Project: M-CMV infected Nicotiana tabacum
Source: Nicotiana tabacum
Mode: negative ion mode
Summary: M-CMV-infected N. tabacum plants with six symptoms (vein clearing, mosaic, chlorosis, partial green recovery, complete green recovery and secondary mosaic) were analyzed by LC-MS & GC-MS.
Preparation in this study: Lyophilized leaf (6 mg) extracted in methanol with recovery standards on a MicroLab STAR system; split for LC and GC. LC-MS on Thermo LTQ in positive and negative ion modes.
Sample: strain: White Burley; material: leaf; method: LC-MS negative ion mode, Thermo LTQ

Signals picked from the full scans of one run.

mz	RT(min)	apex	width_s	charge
127.1	5.79	1.6e3	19	-
436.5	5.79	1.0e3	3	-
521.7	5.79	9.3e2	2	-
943.6	5.80	4.5e3	4	-
922.7	5.80	4.3e3	5	-
134.2	5.80	2.7e3	9	-
497.6	5.80	2.5e3	4	-
818.7	5.80	2.3e3	4	-
371.3	5.80	2.1e3	5	-
425.7	5.80	1.8e3	3	-
249.3	5.80	1.7e3	6	-
516.3	5.80	1.5e3	2	-
700.8	5.80	1.4e3	5	-
984.3	5.80	1.3e3	3	-
221.2	5.80	9.2e2	3	-
691.7	5.80	2.7e3	5	-
891.6	5.80	2.0e3	4	-
969.7	5.80	1.9e3	3	-
278.3	5.80	1.7e3	6	-
927.6	5.80	1.6e3	3	-
973.7	5.80	1.5e3	4	-
698.7	5.80	1.4e3	4	-
220.4	5.80	1.0e3	4	-
823.7	5.81	3.5e3	7	-
343.4	5.81	3.4e3	6	-
707.6	5.81	2.8e3	3	-
839.6	5.81	2.4e3	3	-
656.7	5.81	2.1e3	10	-
607.8	5.81	2.0e3	10	-
198.2	5.81	1.9e3	21	-
681.5	5.81	1.8e3	9	-
966.3	5.81	1.6e3	5	-
182.2	5.81	1.5e3	6	-
412.0	5.81	1.4e3	4	-
933.8	5.81	1.3e3	6	-
491.3	5.81	1.2e3	3	-
439.5	5.81	1.2e3	6	-
755.4	5.82	4.4e3	8	-
360.5	5.82	3.8e3	13	-
372.5	5.82	3.6e3	3	-
